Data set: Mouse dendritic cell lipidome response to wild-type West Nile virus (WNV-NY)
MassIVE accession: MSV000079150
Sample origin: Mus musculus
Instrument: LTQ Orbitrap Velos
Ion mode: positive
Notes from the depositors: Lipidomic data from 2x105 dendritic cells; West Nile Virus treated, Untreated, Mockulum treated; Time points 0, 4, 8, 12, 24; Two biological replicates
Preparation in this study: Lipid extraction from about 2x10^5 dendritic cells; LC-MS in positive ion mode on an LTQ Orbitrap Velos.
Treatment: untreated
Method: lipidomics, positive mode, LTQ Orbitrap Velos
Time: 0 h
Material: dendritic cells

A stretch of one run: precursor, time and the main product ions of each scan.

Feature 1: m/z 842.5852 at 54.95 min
184.1647/366
360.1582/204
378.3549/125
409.4243/122
488.8734/173
553.2300/132
561.0283/180
573.9938/100
624.4757/1000
625.4042/189
633.1600/101
680.4397/101
701.6538/119
705.8260/128
782.7013/176
786.5476/282
787.3969/407
806.7451/275
807.7921/507
823.9902/149
824.7949/533
825.7278/616

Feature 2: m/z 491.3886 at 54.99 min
127.1268/24
235.2518/23
281.2049/34
341.0881/33
342.3563/33
395.3742/28
400.9231/45
417.7877/23
419.4550/120
431.4445/44
433.4741/47
435.3692/51
436.2543/55
445.4764/68
446.4301/35
447.5302/67
449.4907/44
455.4055/92
463.5343/64
473.4149/1000
474.4851/155
482.9150/22

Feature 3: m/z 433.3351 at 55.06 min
85.1071/539
99.1354/212
127.1210/847
141.0691/856
148.9709/101
167.0110/38
215.2201/34
223.0841/29
275.1047/951
279.1664/25
289.1783/1000
293.1576/328
306.1980/20
307.2690/413
321.0006/119
322.9981/26
377.1224/557
378.1034/29
415.4802/48

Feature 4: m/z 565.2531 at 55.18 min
215.1421/35
241.1679/45
271.1923/90
279.1222/58
281.2868/105
309.3516/96
310.2597/22
327.3163/35
335.1692/163
453.1490/67
509.2264/1000
509.9021/32
547.6465/36

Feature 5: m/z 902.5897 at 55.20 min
490.2833/273
509.1843/363
532.8103/382
536.0322/270
567.9726/388
588.4393/288
590.4258/438
592.2672/845
603.6732/316
605.4878/755
619.2296/223
621.3030/533
622.4510/246
689.7253/378
704.6028/459
708.9308/527
771.6766/384
841.6656/231
846.6296/868
857.5880/572
884.4928/1000
885.5800/840

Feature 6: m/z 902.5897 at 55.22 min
298.3563/279
312.2939/222
422.4215/194
467.0918/234
550.2095/238
575.6187/251
592.3207/280
603.6894/1000
621.3597/279
648.1085/423
731.4348/268
770.6904/225
772.7916/263
788.6696/227
823.5043/307
843.8024/377
845.6553/214
857.5433/777
858.7837/354
866.8083/382
884.4785/959
885.7332/426

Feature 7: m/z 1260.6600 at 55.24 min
397.4228/44
441.4053/81
591.2727/105
622.5288/76
643.6143/47
653.9621/129
658.2888/52
666.2256/41
828.4456/93
843.5674/265
844.5261/1000
891.5692/60
892.7230/118
943.8859/112
948.5624/77
964.8433/47
1052.3575/52
1164.9393/52
1212.9364/83
1224.7535/99
1225.7759/78
1243.9088/53

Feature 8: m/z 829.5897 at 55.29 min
203.2345/47
219.1747/1000
393.2120/225
394.0295/39
555.2899/135
611.4174/476
661.3953/144
705.8527/37
717.5288/129
727.8003/39
769.6620/46
770.6841/68
772.5151/54
773.5542/488
774.6423/50
783.6962/208
784.7583/37
785.7651/60
801.6638/132
802.5887/33
811.4873/98
812.7045/80

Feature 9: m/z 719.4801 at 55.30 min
184.0746/1000
185.0779/130
578.5284/29

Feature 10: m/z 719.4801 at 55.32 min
184.0790/454
185.2065/50
337.3430/29
446.3464/52
450.2543/26
463.4817/35
520.4954/33
533.5054/22
537.8585/35
576.9130/24
577.9004/148
578.5916/1000
607.3502/47
619.8899/34
645.7107/23
647.6891/34
649.5004/28
659.5729/34
663.4976/168
673.5461/31
701.7084/191
702.5988/79

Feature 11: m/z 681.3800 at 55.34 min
195.1036/97
376.7961/57
423.3143/164
474.3474/49
551.5618/50
560.9229/61
584.9496/56
597.3130/49
605.6963/63
616.3958/50
622.2495/1000
625.4126/147
628.3184/119
636.3405/153
637.4381/47
639.4518/67
645.4011/72
646.3995/190
652.5863/46
654.5711/44
663.5902/231
664.7132/135

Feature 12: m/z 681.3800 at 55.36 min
194.9513/85
201.1497/59
311.3701/59
327.8029/56
404.2252/42
409.3170/72
423.3958/147
535.4987/53
583.4565/43
586.2433/55
605.8299/56
609.5533/97
616.2871/149
621.7196/164
622.4557/1000
625.4343/68
635.4298/50
636.4484/169
646.3670/391
649.7331/41
663.5424/167
664.6153/158

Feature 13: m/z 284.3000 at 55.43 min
95.1232/30
98.1348/31
100.1163/23
116.1073/30
127.1519/53
139.1715/22
144.1829/28
158.1420/136
164.0877/57
177.1566/39
193.1176/32
212.2305/20
213.0024/37
214.2456/43
223.0713/46
224.2243/21
230.2306/37
248.2705/222
267.2593/1000
268.0330/23

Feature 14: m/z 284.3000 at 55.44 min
88.0984/38
97.9601/58
111.1256/71
124.1622/33
129.1358/33
135.1303/27
150.1953/32
151.1740/26
158.1510/81
167.2186/39
200.2535/49
209.2012/20
214.1855/35
228.2597/49
247.2332/75
248.1985/108
249.2679/691
256.2465/59
267.2443/1000

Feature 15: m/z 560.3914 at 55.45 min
280.2691/119
282.3453/43
418.4139/57
432.5277/29
509.6161/46
526.5575/453
527.5178/69
543.5719/66
544.5776/1000
545.4550/22

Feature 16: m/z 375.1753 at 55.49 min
263.0493/421
319.1122/1000
375.1753/676

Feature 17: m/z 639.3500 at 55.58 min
97.0770/248
163.0919/53
219.1757/169
235.8389/53
256.0920/55
286.7915/65
331.1324/343
345.1490/873
369.1884/97
377.0960/97
387.1967/318
395.0996/103
401.2124/950
426.8662/51
431.2269/73
433.1587/456
453.0990/69
509.1744/63
527.1888/240
576.5390/51
582.2507/237
583.2538/1000

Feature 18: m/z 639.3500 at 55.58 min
331.1599/25
345.1210/29
387.1536/79
401.1891/417
433.1436/281
527.2391/28
581.5125/23
582.2702/87
583.2594/696
584.1245/45
622.2764/1000

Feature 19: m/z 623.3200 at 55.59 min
147.1181/32
148.1212/16
189.1658/10
190.1684/8
223.0527/8
244.9998/26
246.0037/8
279.1173/5
295.1115/15
296.1163/11
321.0316/7
322.0347/6
377.0950/20
378.0980/22
379.1019/8
433.1577/120
434.1607/214
435.1636/100
510.1937/6
511.1947/6
566.2538/9
623.3217/1000

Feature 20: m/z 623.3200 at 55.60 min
272.2270/37
273.2574/29
335.2489/28
336.1998/51
337.2775/39
352.1916/27
361.1251/181
377.2491/34
378.1675/39
415.2312/24
416.3028/54
417.1996/1000
417.8379/42
433.2012/227
434.1933/324
435.1835/85
454.2412/33
509.2620/29
510.2742/122
511.2531/154
566.3571/180
567.3232/377

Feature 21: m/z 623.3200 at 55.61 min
242.1662/25
271.1948/34
272.1987/39
279.0577/26
335.1294/33
336.1904/44
337.2028/40
361.0996/168
377.1170/26
378.0890/37
415.2077/25
416.2990/51
417.1653/1000
433.1676/207
434.1742/324
435.1716/85
454.1671/33
509.2398/28
510.2266/125
511.2211/153
566.3330/179
567.2767/412

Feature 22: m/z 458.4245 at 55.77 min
156.1100/53
174.1261/503
325.2950/1000
325.9170/41
440.4275/100

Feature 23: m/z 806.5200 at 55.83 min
125.0009/33
152.0079/627
171.1507/20
184.0748/648
219.1760/523
241.1583/385
370.1768/1000
588.3455/370
806.5137/996

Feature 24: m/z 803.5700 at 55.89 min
92.9930/47
175.9014/50
184.0749/218
219.1761/1000
220.1796/829
221.1829/166
328.7472/45
343.6932/57
471.1896/57
580.7480/55
681.5424/44
681.6036/45

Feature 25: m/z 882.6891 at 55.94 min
283.2610/510
446.3666/277
447.2758/387
589.4862/288
608.6956/221
622.5653/209
623.5907/195
627.7164/469
640.5001/232
664.4321/1000
665.4388/488
676.2606/260
697.7365/289
792.9213/206
795.5790/266
822.4829/351
824.4813/206
826.6157/310
831.8660/217
847.7524/370
865.0194/423
865.7454/600

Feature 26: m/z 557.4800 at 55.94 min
96.9446/70
105.0153/64
173.0858/58
173.1337/55
189.9432/66
215.0041/59
274.3369/56
278.2509/156
282.2783/101
293.2614/74
299.3067/78
302.2176/63
311.3778/60
319.2797/89
369.2994/57
387.0955/79
500.2442/156
501.2490/623
505.4424/88
522.4736/221
523.4545/382
540.4829/1000

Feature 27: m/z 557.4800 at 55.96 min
217.2594/46
259.2113/32
276.2773/44
301.2070/95
364.0765/42
400.4713/51
402.2174/33
414.3543/65
428.3157/51
442.4888/42
451.3690/34
485.4652/114
494.5382/108
500.4134/82
501.3428/380
505.6595/44
512.4359/97
522.5293/305
523.5924/166
529.6350/57
539.6080/391
540.6194/1000

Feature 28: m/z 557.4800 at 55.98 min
276.2852/50
301.2675/68
417.0616/33
431.2411/24
467.4803/28
473.4568/25
485.4586/162
494.5727/122
500.2319/196
501.3352/381
502.4214/34
504.5689/27
505.5768/30
511.6021/29
512.4957/220
521.6809/35
522.5424/189
523.6520/125
527.3627/33
539.5483/384
540.6172/1000
549.2353/44

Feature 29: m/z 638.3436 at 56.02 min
110.9472/28
120.0531/26
125.0777/25
129.0006/23
140.1672/29
209.0244/27
229.0896/26
288.1875/29
290.7730/29
337.0261/43
373.4403/31
393.0867/77
394.0960/76
422.0053/28
424.8203/27
525.1814/75
526.1880/274
581.2509/115
582.2503/1000
632.3232/40

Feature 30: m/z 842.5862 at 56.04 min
298.1985/209
367.4312/200
551.6631/225
562.5286/214
571.5049/242
579.5187/243
611.6997/164
622.4846/259
624.5031/334
637.6350/161
657.7504/265
737.6742/166
757.6985/221
782.4775/201
783.7133/618
784.7029/306
786.5828/606
787.5099/1000
796.8761/251
807.8044/176
824.5938/316
825.7549/744

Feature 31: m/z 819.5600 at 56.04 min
135.8485/53
141.1681/54
163.1127/172
164.1151/114
184.0747/1000
184.9997/54
185.0784/92
219.1759/463
220.1796/383
283.2674/73
336.1964/191
337.1990/152
338.1944/71
531.4008/54
555.6375/66
577.2750/79
672.1337/64
801.4440/66

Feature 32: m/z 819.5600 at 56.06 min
184.0812/95
219.1592/213
220.2321/106
576.3043/190
577.3022/852
578.4309/784
602.4885/75
632.5594/116
633.4282/323
634.4547/821
678.5972/184
689.4478/344
690.5017/525
746.5194/192
759.7028/89
763.6637/181
764.6102/64
774.4814/1000
783.9102/72
784.7018/63
801.5551/219
802.5826/283

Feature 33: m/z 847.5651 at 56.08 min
97.0657/80
163.1130/49
205.1603/205
219.1760/1000
334.1788/80
552.3474/129
770.5154/62

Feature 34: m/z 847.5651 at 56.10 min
219.1145/127
468.1865/28
524.3079/49
552.3701/675
574.3281/26
580.3418/35
770.5160/1000
771.2567/23
798.4990/85
812.5266/56

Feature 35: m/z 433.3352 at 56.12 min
85.0812/392
99.0354/179
127.0707/635
141.1600/605
148.9765/177
273.8991/37
275.0839/1000
289.0967/950
293.1269/189
307.2248/232
321.0770/24
377.2276/157
387.0785/28
415.5096/55

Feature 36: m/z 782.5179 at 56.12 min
184.0749/167
219.1761/1000
260.1667/492
303.1729/250
346.1791/366
564.3473/24

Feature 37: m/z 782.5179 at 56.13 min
219.1440/46
260.1215/433
303.1594/87
346.1291/419
346.8489/21
564.3336/1000
564.9872/32

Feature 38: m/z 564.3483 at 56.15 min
219.1760/1000
260.1666/283
346.1788/248

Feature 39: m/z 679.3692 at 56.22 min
184.0836/873
363.7366/148
405.6699/105
409.4986/118
421.4357/162
423.4757/129
451.8633/159
477.3448/123
484.6708/105
518.6684/252
521.2883/226
575.8337/214
586.1848/139
607.5994/255
621.4177/866
623.5389/173
634.6049/133
637.5154/181
643.6979/112
647.4120/189
661.6165/1000
662.6712/543

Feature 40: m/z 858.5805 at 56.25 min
195.0198/744
219.0122/253
311.3427/264
479.3326/315
521.2981/238
562.5635/202
627.3974/263
640.5201/311
771.6509/290
779.8773/234
785.6151/228
795.6477/215
798.6976/386
799.5669/605
800.6172/726
801.7659/251
802.5801/782
803.4800/718
823.6885/1000
826.5986/219
840.6821/868
841.7721/553

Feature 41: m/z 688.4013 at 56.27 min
184.0145/182
263.2692/109
390.4689/168
395.4670/112
420.2764/103
431.1579/431
432.1034/290
432.7852/185
434.4886/137
470.3175/119
498.4263/100
547.4850/268
594.2553/100
625.7880/256
626.4673/104
628.4581/116
631.0437/129
632.4348/540
670.6094/633
671.5635/1000
672.4571/166
679.7175/168

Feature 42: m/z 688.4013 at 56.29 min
184.0926/416
311.3077/108
359.0421/80
364.2468/89
376.2987/130
378.2192/91
390.3771/112
415.3150/142
432.1359/127
433.0884/144
519.8904/79
547.5751/583
557.5714/160
564.4354/81
625.4252/243
630.7346/122
632.3469/323
653.4224/137
670.0007/123
670.6707/310
671.5751/1000
679.9105/172

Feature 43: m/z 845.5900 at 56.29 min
161.0974/23
163.1129/39
179.1080/46
184.0743/38
217.1603/188
219.1760/1000
260.1665/53
346.1790/141
564.3450/52

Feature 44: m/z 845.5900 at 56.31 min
203.1698/25
217.1573/119
219.1306/413
346.2149/218
413.3230/44
455.5373/40
505.3744/30
508.4666/27
563.3236/41
564.3698/1000
565.0549/29
576.3633/177
632.3224/727
687.2800/21
688.4312/137
782.5061/68
787.4115/21
788.9138/23
789.6207/67
827.7637/39

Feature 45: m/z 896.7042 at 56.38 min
260.2980/343
269.2252/439
313.6767/918
392.2737/420
437.3651/543
460.3017/408
556.2841/489
588.4032/419
678.5266/827
685.4357/495
688.6248/363
785.4587/855
806.4587/363
811.7173/723
815.5483/537
838.9828/493
840.8567/778
844.1515/596
852.5519/468
867.8885/656
878.6260/606
879.4204/1000

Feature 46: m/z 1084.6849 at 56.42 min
309.2659/412
398.1464/154
458.2802/153
632.6660/211
643.2571/119
668.5709/117
681.4572/116
767.6595/574
852.7860/179
884.5121/185
926.8475/154
970.5710/143
999.4868/182
1005.7571/177
1010.8087/316
1011.9619/148
1026.9352/153
1028.5737/259
1049.9424/613
1066.1119/136
1067.0383/385
1067.7976/1000

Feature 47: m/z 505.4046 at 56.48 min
205.1750/32
219.2350/28
223.2282/42
263.2084/48
283.1061/30
293.3024/32
309.2932/28
379.3838/27
392.4669/37
407.2563/114
423.3437/29
433.4836/52
441.5164/36
445.2412/46
447.3286/58
449.4015/150
451.4519/78
469.5008/106
473.3095/36
487.4301/980
488.2831/1000
492.0681/50

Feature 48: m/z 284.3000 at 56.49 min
82.0984/28
102.1173/51
124.1250/25
143.0768/32
150.1250/26
152.1805/47
153.1382/36
157.0668/29
158.1890/95
164.1829/43
165.2076/28
172.0717/55
200.2403/32
213.2677/42
228.2443/40
242.2283/39
248.2284/166
249.3089/383
266.2013/331
267.2398/1000
268.1031/36
284.2957/883

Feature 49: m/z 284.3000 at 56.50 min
124.1670/31
125.1586/27
129.0742/33
130.0791/34
144.1315/21
151.0972/21
158.1257/59
165.1896/33
166.1492/21
172.0987/23
185.1212/64
199.1104/27
211.1476/26
224.2762/21
228.2356/36
247.2952/42
248.2552/179
249.2377/594
256.2816/69
266.2097/321
267.2601/1000
268.2007/23

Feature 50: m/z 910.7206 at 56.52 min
228.1944/373
283.1777/444
312.3102/367
481.4534/266
560.5339/364
603.3809/426
606.5601/308
614.6375/274
629.2112/466
649.6882/343
650.6732/797
656.7938/325
669.6622/289
691.5975/475
692.5547/1000
693.3181/356
822.7141/297
851.6332/440
854.5013/705
874.6674/419
892.6163/847
893.4838/505

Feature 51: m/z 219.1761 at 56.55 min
135.1017/180
137.1367/182
140.9869/290
145.0196/146
153.1170/46
203.0725/1000

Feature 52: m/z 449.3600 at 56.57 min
85.1177/378
99.1023/178
141.0764/706
142.0982/575
143.1462/150
149.0350/66
166.8665/91
192.1384/139
289.1010/236
290.1317/359
291.0848/487
297.3184/166
307.1573/227
308.1495/799
309.1711/875
377.4405/101
393.1983/125
395.4457/83
413.4578/201
421.4084/60
430.4926/115
431.3953/1000

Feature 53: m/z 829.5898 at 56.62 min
184.1088/23
203.1096/73
219.1270/1000
219.9616/23
611.4705/20
710.7413/22
717.6201/23
769.6029/29
770.7500/50
771.6439/42
772.6823/35
773.5311/87
793.8960/25
794.6675/39
801.7281/50
802.4587/25
811.7540/60
812.6649/52

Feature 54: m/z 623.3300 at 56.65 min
147.1181/138
148.1213/55
189.1651/39
225.0699/131
226.0722/71
229.1007/72
230.1046/56
239.0851/93
240.0889/72
244.9995/132
295.1133/39
296.1153/65
337.1956/43
338.1977/74
377.0955/94
378.0978/97
415.1832/139
416.1858/209
417.1889/107
433.1576/569
434.1608/1000
435.1633/463

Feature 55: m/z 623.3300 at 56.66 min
225.0750/27
239.0769/28
272.2244/23
336.1657/21
337.3080/38
361.1028/174
387.1455/22
415.2118/95
416.2447/152
417.1805/1000
418.1288/22
433.1970/102
434.1950/175
435.1823/44
510.2546/67
511.2429/91
566.3339/152
567.3127/260

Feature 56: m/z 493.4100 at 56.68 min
403.3957/181
421.4285/327
437.2531/39
439.5225/45
447.4528/141
448.3871/1000
475.4162/158
476.5064/28

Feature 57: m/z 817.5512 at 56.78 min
116.9684/30
122.9174/27
163.1128/122
179.1069/44
184.0749/333
185.0781/36
195.0377/74
196.0415/33
212.9201/24
219.1759/1000
220.1794/68
295.0396/26
323.1021/27
336.1931/27
371.3543/24
380.1996/25
452.7475/26
460.4493/31
485.6827/24
488.9242/26
595.9029/24
769.8356/25

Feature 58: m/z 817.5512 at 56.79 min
184.1319/48
219.1584/753
220.1371/193
221.1091/32
233.1564/72
234.2330/36
364.2775/35
470.3895/40
525.4124/48
526.3868/186
576.3400/320
581.3165/29
632.4863/325
676.8257/53
686.6616/36
688.4034/1000
744.3771/739
745.1333/30
772.6934/50
782.6913/52
799.8179/159
800.5911/258

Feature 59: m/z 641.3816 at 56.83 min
194.9662/472
225.1429/43
267.1973/589
311.2341/29
339.3367/37
339.9976/301
359.3292/41
367.4409/53
389.3730/42
479.4301/48
489.3788/36
535.4604/40
536.5504/38
578.6464/33
584.4282/46
585.4738/78
605.6761/50
622.4861/155
623.6475/890
624.3583/1000
625.0151/45
625.6360/32

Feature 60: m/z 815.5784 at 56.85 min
116.9690/169
184.0748/1000
185.0782/68
186.0803/21
195.0375/413
219.1760/548
220.1781/26
233.1923/127
306.1129/30
369.2233/23
378.2057/25
379.1918/23
531.2267/46
545.2409/153
563.2529/132
597.3802/27
621.3463/63
